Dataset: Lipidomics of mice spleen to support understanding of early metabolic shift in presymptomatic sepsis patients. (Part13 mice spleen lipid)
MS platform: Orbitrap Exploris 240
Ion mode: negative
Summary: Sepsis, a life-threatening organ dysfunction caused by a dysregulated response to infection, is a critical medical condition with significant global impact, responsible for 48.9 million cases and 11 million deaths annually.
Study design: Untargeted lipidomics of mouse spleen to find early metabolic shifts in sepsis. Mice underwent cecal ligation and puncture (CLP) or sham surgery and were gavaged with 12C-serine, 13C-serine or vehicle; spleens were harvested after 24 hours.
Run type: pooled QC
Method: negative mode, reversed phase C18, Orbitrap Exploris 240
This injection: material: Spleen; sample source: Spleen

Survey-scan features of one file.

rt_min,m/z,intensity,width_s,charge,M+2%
13.46,995.259,3.4e6,3,-,-
13.47,1011.200,4.4e7,7,1,91
13.48,1079.188,6.7e6,9,1,98
13.51,966.195,1.5e8,3,-,-
13.51,968.193,8.3e7,3,1,25
13.51,1001.171,9.2e6,7,1,106
13.51,895.154,5.2e6,3,-,-
13.51,880.141,5.0e6,3,-,-
13.51,1102.087,3.8e6,5,1,48
13.54,941.205,8.4e6,3,1,104
13.54,1019.220,6.8e6,3,1,80
13.55,951.234,1.4e8,4,1,77
13.55,815.178,1.3e7,4,1,62
13.55,905.228,1.1e7,3,1,72
13.55,593.122,6.0e6,4,1,41
13.55,743.139,5.5e6,4,-,-
13.55,744.139,4.7e6,4,1,-
13.59,965.195,1.8e8,4,1,90
13.59,875.145,7.0e7,4,1,71
13.59,803.105,1.4e7,4,1,61
13.59,893.155,1.0e7,4,1,71
13.60,1011.200,5.5e7,4,1,89
13.62,1173.291,4.6e8,3,1,-
13.62,223.028,1.7e8,3,-,-
13.62,239.060,1.6e8,3,-,-
13.62,313.078,8.4e7,3,1,13
13.62,1165.262,2.4e7,4,1,57
13.62,224.027,2.2e7,3,1,7
13.62,240.059,2.1e7,3,1,7
13.62,225.025,1.8e7,3,-,-
13.62,297.047,1.8e7,3,-,-
13.62,1163.264,1.8e7,3,1,-
13.62,241.056,1.6e7,3,-,-
13.62,202.079,1.5e7,6,1,-
13.62,1191.283,1.2e7,4,1,65
13.62,387.097,1.1e7,3,1,20
13.62,1190.282,9.8e6,4,-,-
13.62,1241.276,5.3e6,4,1,-
13.62,203.087,4.5e6,6,-,-
13.62,1175.463,3.9e6,3,-,-
13.62,1200.287,3.5e6,3,1,72
13.62,877.210,3.3e6,3,1,71
13.63,857.675,2.7e7,5,1,15
13.64,1175.182,1.7e7,9,1,-
13.64,1087.127,1.1e7,7,1,39
13.64,1085.128,9.4e6,8,1,-
13.65,815.178,2.7e7,3,1,67
13.65,743.139,1.6e7,3,-,-
13.65,744.139,1.2e7,3,-,-
13.65,745.138,1.1e7,3,1,20
13.65,906.229,4.3e6,4,1,-
13.66,1115.212,6.8e7,7,1,103
13.66,1025.161,4.0e7,8,1,94
13.66,831.659,8.3e6,4,1,15
13.66,1099.196,5.0e6,8,1,52
13.66,1097.201,4.2e6,5,1,-
13.66,593.122,3.9e6,5,-,-
13.67,1229.205,5.2e6,5,1,95
13.69,1161.226,6.8e6,5,1,65
13.69,1159.237,4.2e6,4,1,-
13.70,1277.100,4.4e6,6,1,-
13.78,815.178,4.3e7,5,1,68
13.78,593.122,2.5e7,5,1,38
13.78,905.228,2.4e7,4,1,77
13.78,639.128,9.0e6,4,1,40
13.78,743.139,9.0e6,8,1,56
13.78,943.203,5.9e6,5,1,41
13.78,941.205,5.1e6,5,1,-
13.78,1019.221,3.8e6,5,1,91
13.82,949.163,3.6e6,5,-,-
13.82,950.164,3.5e6,6,1,52
13.86,965.195,3.3e7,4,1,85
13.86,1055.245,1.5e7,4,1,96
13.86,875.145,1.0e7,4,1,74
13.86,1235.144,8.0e6,4,1,-
13.86,1147.092,3.6e6,4,1,34
13.86,1093.220,3.6e6,4,1,51
13.87,854.672,1.3e7,4,1,17
13.89,828.656,4.7e6,4,1,18
13.92,690.604,1.0e7,4,1,-
13.93,743.139,5.3e7,4,1,60
13.94,1247.310,3.4e8,4,1,-
13.94,223.028,1.1e8,4,-,-
13.94,313.078,7.8e7,4,1,14
13.94,239.060,7.5e7,4,-,-
13.94,965.195,4.2e7,4,1,92
13.94,1055.245,3.7e7,4,1,101
13.94,1239.279,2.4e7,4,1,65
13.94,1237.280,1.7e7,4,1,-
13.94,297.047,1.6e7,4,-,-
13.94,224.027,1.5e7,3,1,-
13.94,1264.297,1.1e7,4,1,-
13.94,202.079,1.0e7,5,1,-
13.94,875.145,1.0e7,4,1,78
13.94,387.097,1.0e7,4,1,14
13.94,225.025,9.5e6,4,-,-
13.94,240.059,9.0e6,4,1,-
13.94,241.056,8.2e6,4,-,-
13.94,1316.297,5.7e6,4,1,85
13.94,1315.294,4.2e6,4,-,-
